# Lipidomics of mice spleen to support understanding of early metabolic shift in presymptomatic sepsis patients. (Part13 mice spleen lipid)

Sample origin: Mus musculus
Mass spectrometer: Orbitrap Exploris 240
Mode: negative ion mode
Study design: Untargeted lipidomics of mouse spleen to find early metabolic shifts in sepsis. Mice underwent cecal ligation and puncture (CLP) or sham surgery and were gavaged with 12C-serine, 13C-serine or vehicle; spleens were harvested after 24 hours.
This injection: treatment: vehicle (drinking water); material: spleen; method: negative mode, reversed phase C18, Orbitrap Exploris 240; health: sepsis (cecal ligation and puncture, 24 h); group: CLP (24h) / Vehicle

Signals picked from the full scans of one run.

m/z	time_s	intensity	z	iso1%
346.054	51	1.8e5	-	-
477.964	52	9.2e5	1	34
299.026	53	1.1e6	-	-
652.062	53	9.7e5	1	51
311.169	53	9.3e5	1	21
606.056	53	6.1e5	1	47
623.109	53	5.1e5	-	-
279.197	53	3.0e5	-	-
335.223	53	2.9e5	1	24
421.227	53	1.8e5	-	-
655.061	53	1.4e5	-	-
313.078	53	9.2e5	1	22
507.983	53	6.4e5	1	26
297.047	53	6.2e5	-	-
451.966	53	5.8e5	1	30
441.937	53	5.5e5	1	26
497.954	53	5.1e5	1	42
470.978	53	4.6e5	1	33
473.054	53	4.6e5	1	39
456.005	53	4.5e5	1	36
479.030	53	4.3e5	1	34
401.052	53	3.9e5	-	-
651.122	53	3.6e5	-	-
445.059	53	2.8e5	1	23
525.988	53	2.4e5	1	32
480.963	53	2.4e5	-	-
403.048	53	1.9e5	-	-
300.026	53	1.8e5	-	-
460.950	53	1.7e5	-	-
756.074	53	1.6e5	-	-
369.228	53	1.4e5	-	-
388.155	54	1.1e6	1	23
472.056	54	2.2e5	-	-
433.043	54	2.2e5	-	-
489.014	54	2.9e5	-	-
497.034	54	2.4e5	-	-
353.200	54	1.8e5	-	-
443.985	55	1.2e6	1	32
423.927	55	8.2e5	1	28
666.060	55	8.1e5	1	54
211.009	55	2.2e5	-	-
431.961	55	1.4e5	-	-
210.012	56	2.0e5	-	-
427.922	56	1.9e5	-	-
232.764	56	2.0e5	-	-
473.074	57	1.8e5	1	33
215.869	58	1.6e5	-	-
325.184	58	7.2e5	1	22
293.179	58	2.9e5	1	11
612.330	60	9.2e5	1	36
501.099	60	2.4e5	1	39
551.983	60	3.4e5	1	43
497.910	60	2.1e5	-	-
489.050	61	9.3e5	1	36
533.058	61	5.1e5	-	-
507.975	61	4.8e5	1	35
562.012	61	3.7e5	1	49
359.084	61	3.5e5	1	25
519.006	61	2.1e5	1	43
207.837	61	2.0e5	-	-
219.845	62	3.9e5	-	-
221.842	62	2.7e5	-	-
518.003	62	2.5e5	-	-
474.997	62	1.9e5	1	36
295.228	62	4.5e5	1	18
475.053	62	2.0e5	-	-
343.228	63	6.5e5	1	29
533.996	63	5.7e5	1	49
517.935	63	4.9e5	1	29
477.050	63	2.8e5	-	-
555.026	63	2.4e5	-	-
573.032	63	2.2e5	1	55
654.236	63	1.6e5	-	-
832.075	64	1.1e6	1	83
425.053	64	1.0e6	1	37
870.047	64	3.3e5	-	-
538.315	64	2.3e5	-	-
754.095	64	2.1e5	-	-
805.118	64	1.8e5	-	-
201.071	64	1.7e5	-	-
452.072	64	1.7e5	-	-
571.973	64	9.4e5	1	41
864.089	64	9.0e5	1	68
582.002	64	8.2e5	1	49
203.087	64	5.7e5	-	-
801.138	64	5.3e5	-	-
815.061	64	5.1e5	1	47
530.024	64	5.1e5	1	35
475.071	64	3.9e5	-	-
509.969	64	2.8e5	-	-
203.074	64	2.7e5	-	-
546.074	64	2.3e5	-	-
499.907	64	1.8e5	1	38
589.979	64	1.5e5	-	-
614.020	64	1.5e5	-	-
601.008	64	1.5e5	-	-
552.273	65	1.2e6	1	39
553.048	65	7.6e5	1	42
507.938	65	7.2e5	1	28
515.958	65	7.1e5	1	25
519.995	65	6.3e5	1	31
547.073	65	5.6e5	1	39
814.060	65	4.6e5	-	-
517.969	65	4.2e5	1	32
519.078	65	3.6e5	-	-
534.969	65	3.1e5	1	33
560.982	65	2.6e5	-	-
549.009	65	2.6e5	-	-
826.117	65	2.5e5	1	81
470.020	65	2.2e5	-	-
624.049	65	1.9e5	-	-
558.982	65	1.9e5	-	-
868.084	65	1.7e5	-	-
554.983	65	1.6e5	-	-
423.074	65	1.6e5	-	-
559.983	65	1.5e5	-	-
521.078	65	1.5e5	-	-
544.997	66	4.0e5	-	-
339.200	66	4.0e5	1	22
477.068	66	2.9e5	1	42
760.244	66	1.8e5	-	-
630.236	66	1.6e5	-	-
337.205	66	1.4e5	-	-
565.997	66	1.4e5	3	131
571.054	66	3.0e5	1	25
600.007	66	2.1e5	-	-
435.197	66	1.9e5	-	-
526.294	68	4.0e5	1	25
476.278	68	4.0e5	-	-
533.059	68	6.6e5	1	35
551.983	68	4.2e5	1	40
562.012	68	4.1e5	1	32
210.950	70	8.8e5	-	-
609.038	70	3.2e5	1	46
590.346	71	1.7e5	1	24
221.842	72	3.3e5	-	-
554.289	72	2.2e5	1	28
207.837	73	2.3e5	-	-
205.840	74	2.2e5	-	-
549.053	74	3.3e5	1	43
607.078	74	2.7e5	1	50
626.002	74	2.0e5	1	52
636.031	74	1.8e5	1	49
518.004	76	8.8e5	1	37
497.946	76	6.7e5	1	38
283.031	76	5.8e5	-	-
371.066	76	1.5e5	1	26
563.033	76	4.6e5	1	39
473.282	78	9.4e5	1	33
219.845	78	4.7e5	-	-
616.362	78	2.1e5	1	34
215.868	78	2.1e5	-	-
341.049	79	3.1e5	-	-
347.259	80	3.1e5	1	23
579.064	81	1.2e6	1	45
587.959	81	1.0e6	1	41
499.072	81	8.4e5	1	43
463.095	81	8.0e5	1	30
417.135	81	7.4e5	1	28
563.069	81	6.5e5	1	37
597.989	81	5.3e5	1	41
591.954	81	3.2e5	-	-
980.109	81	3.2e5	1	75
581.997	81	3.2e5	1	48
525.986	81	3.0e5	1	45
904.111	81	2.9e5	1	69
480.309	81	2.9e5	1	16
436.060	81	2.8e5	1	37
551.070	81	2.8e5	1	45
526.091	81	2.6e5	1	43
426.031	81	2.6e5	1	25
818.181	81	2.1e5	-	-
544.997	81	1.6e5	1	34
592.022	81	1.6e5	-	-
446.087	81	1.4e5	-	-
221.025	81	3.7e5	-	-
608.318	81	3.5e5	1	30
670.289	81	2.7e5	1	29
571.972	81	2.5e5	1	45
507.061	81	2.2e5	-	-
738.275	81	1.6e5	-	-
346.018	81	1.5e5	-	-
511.962	82	9.4e5	1	44
256.955	82	8.3e5	-	-
528.309	82	6.8e5	1	25
493.242	82	3.5e5	1	29
299.002	82	2.8e5	-	-
515.956	82	2.4e5	1	27
235.926	82	1.7e5	-	-
204.974	82	1.6e5	-	-
581.958	83	9.4e5	1	42
591.986	83	5.2e5	1	49
571.929	83	3.2e5	1	44
549.017	83	1.9e5	-	-
493.133	83	1.9e5	-	-
298.047	84	5.1e5	-	-
447.064	85	9.5e5	1	36
225.008	85	8.1e5	-	-
647.990	85	6.1e5	1	49
646.992	85	5.3e5	-	-
299.044	85	3.6e5	-	-
203.074	85	2.5e5	-	-
635.001	85	2.5e5	1	50
632.000	85	2.1e5	-	-
634.002	85	1.9e5	-	-
584.986	85	1.7e5	-	-
963.098	85	1.7e5	-	-
225.025	85	1.2e6	-	-
621.092	85	7.8e5	1	43
203.087	85	7.6e5	-	-
487.112	85	5.3e5	1	43
549.091	85	4.6e5	1	52
604.043	85	3.9e5	-	-
590.040	85	3.8e5	-	-
561.040	85	2.8e5	-	-
620.093	85	2.7e5	-	-
533.118	85	2.4e5	-	-
605.005	85	2.4e5	-	-
544.038	85	2.3e5	1	55
572.384	85	2.0e5	-	-
591.136	85	2.0e5	-	-
433.103	85	1.9e5	-	-
663.997	85	1.9e5	-	-
633.000	85	1.9e5	-	-
551.012	85	1.8e5	-	-
703.348	85	1.6e5	-	-
604.008	85	1.6e5	-	-
640.017	85	1.5e5	-	-
509.100	86	1.3e6	1	43
627.067	86	1.2e6	1	42
241.056	86	1.2e6	-	-
566.346	86	9.4e5	1	31
497.092	86	7.9e5	1	50
656.021	86	7.5e5	1	58
581.061	86	7.5e5	1	38
499.070	86	6.2e5	-	-
507.121	86	5.8e5	1	38
551.087	86	5.2e5	1	48
593.097	86	4.8e5	1	48
974.154	86	3.8e5	1	88
526.090	86	3.6e5	-	-
607.007	86	3.5e5	-	-
501.068	86	3.3e5	-	-
445.084	86	3.2e5	-	-
674.026	86	2.7e5	1	41
646.073	86	2.6e5	1	62
491.090	86	2.5e5	-	-
591.044	86	2.5e5	-	-
1438.273	86	2.0e5	1	141
622.958	86	2.0e5	-	-
603.006	86	1.8e5	-	-
1021.157	86	1.8e5	-	-
387.097	86	1.7e5	-	-
541.099	86	1.7e5	-	-
623.000	86	1.7e5	-	-
645.992	87	8.8e5	-	-
594.014	87	6.1e5	1	44
1010.131	87	1.6e5	-	-
669.114	87	1.6e5	-	-
623.954	87	5.3e5	1	32
556.304	87	4.2e5	1	37
619.016	87	4.1e5	1	41
583.985	87	3.6e5	-	-
629.989	87	1.6e5	-	-
629.000	87	1.4e5	-	-
608.987	88	4.9e5	1	53
645.073	88	4.4e5	-	-
621.957	88	3.6e5	-	-
485.338	89	7.0e5	1	25
678.978	89	8.0e5	1	30
524.299	89	5.1e5	1	24
677.981	89	2.0e5	-	-
478.294	90	9.3e5	1	24
787.319	90	2.2e5	1	50
426.103	91	1.0e6	1	19
225.008	91	3.8e5	-	-
581.957	91	5.7e5	1	45
462.080	91	4.7e5	1	14
591.987	91	4.0e5	1	41
637.052	91	3.5e5	1	45
417.207	91	2.2e5	1	25
655.977	91	1.5e5	1	57
563.033	92	1.0e6	1	43
609.059	93	4.0e5	1	52
627.982	93	3.0e5	-	-
629.979	93	1.8e5	1	43
653.086	93	1.8e5	1	49
571.929	93	1.8e5	1	47
449.043	94	2.4e5	1	36
521.083	94	1.9e5	1	53
371.066	94	1.7e5	1	28
493.070	94	1.5e5	1	41
655.062	95	9.0e5	1	52
673.987	95	3.9e5	1	48
663.958	95	2.9e5	1	52
684.015	95	1.9e5	1	48
436.283	97	1.0e6	1	22
681.096	99	2.0e5	1	49
219.175	100	3.0e5	1	14
683.057	101	1.2e6	1	52
567.088	101	6.7e5	1	48
691.953	101	4.5e5	1	46
701.982	101	3.0e5	1	48
521.083	101	2.4e5	1	36
655.976	101	2.0e5	1	53
695.948	101	1.5e5	1	37
462.299	102	3.7e5	1	25
547.093	103	1.6e5	1	43
637.053	103	3.6e5	1	43
257.819	103	1.5e5	-	-
533.041	104	2.2e5	1	33
636.031	105	3.1e5	-	-
207.837	106	3.0e5	-	-
205.840	106	2.7e5	-	-
215.868	106	2.4e5	-	-
217.866	106	1.6e5	-	-
596.010	107	8.3e5	1	47
606.038	107	4.1e5	1	45
210.950	108	8.9e5	-	-
481.970	108	7.1e5	1	29
440.027	108	2.7e5	1	40
523.056	108	2.2e5	-	-
485.964	108	1.7e5	1	32
506.050	108	1.6e5	1	34
552.009	108	1.5e5	1	37
491.998	109	1.3e6	1	34
502.027	109	9.3e5	1	31
445.079	109	5.6e5	1	28
541.981	109	2.7e5	1	35
516.079	109	1.5e5	-	-
229.874	109	1.4e5	-	-
655.060	109	2.6e5	1	44
581.994	109	2.5e5	1	47
371.066	109	1.6e5	-	-
637.030	109	1.6e5	-	-
673.986	109	1.4e5	1	38
607.077	110	1.1e6	1	46
626.002	110	7.4e5	1	53
563.069	110	4.7e5	1	45
447.062	110	3.2e5	1	38
661.978	110	1.5e5	1	49
653.080	110	1.5e5	1	35
221.842	112	3.6e5	-	-
219.845	113	5.7e5	-	-
655.977	113	3.9e5	1	54
639.051	113	2.0e5	-	-
666.006	113	1.6e5	1	54
637.088	113	1.6e5	1	58
493.242	114	3.3e5	1	31
221.025	115	3.3e5	1	9
698.320	115	1.7e5	1	23
636.349	115	1.6e5	1	34
341.049	116	3.3e5	-	-
204.974	117	1.5e5	-	-
637.052	118	6.8e5	1	46
697.974	119	8.4e5	1	39
695.976	119	7.0e5	1	40
683.004	119	4.6e5	1	58
720.092	119	2.6e5	-	-
743.134	119	2.0e5	-	-
203.087	120	9.2e5	-	-
371.066	120	8.6e5	1	32
299.026	120	6.4e5	1	18
625.104	120	6.1e5	-	-
658.004	120	4.3e5	1	47
626.105	120	4.2e5	-	-
667.116	120	3.9e5	1	49
203.074	120	3.5e5	-	-
507.121	120	3.2e5	1	37
695.023	120	2.7e5	-	-
738.015	120	2.5e5	-	-
201.071	120	2.3e5	-	-
1158.169	120	2.2e5	-	-
594.378	120	2.1e5	-	-
607.137	120	1.2e6	1	41
561.131	120	1.2e6	1	40
695.109	120	6.0e5	1	61
664.059	120	5.9e5	1	48
623.109	120	4.6e5	1	58
681.023	120	4.3e5	1	43
298.047	120	4.3e5	-	-
1122.192	120	4.3e5	1	78
606.140	120	3.5e5	-	-
615.119	120	3.2e5	-	-
680.025	120	3.2e5	-	-
678.025	120	3.1e5	-	-
748.044	120	3.1e5	-	-
299.044	120	3.1e5	-	-
1159.170	120	2.8e5	-	-
721.091	120	2.8e5	-	-
677.023	120	2.7e5	-	-
359.083	120	2.6e5	-	-
627.029	120	2.2e5	-	-
705.012	120	1.7e5	-	-
665.155	120	1.6e5	-	-
701.086	121	9.5e5	1	70
719.091	121	4.6e5	-	-
625.030	121	3.7e5	-	-
635.059	121	3.6e5	-	-
636.060	121	3.5e5	-	-
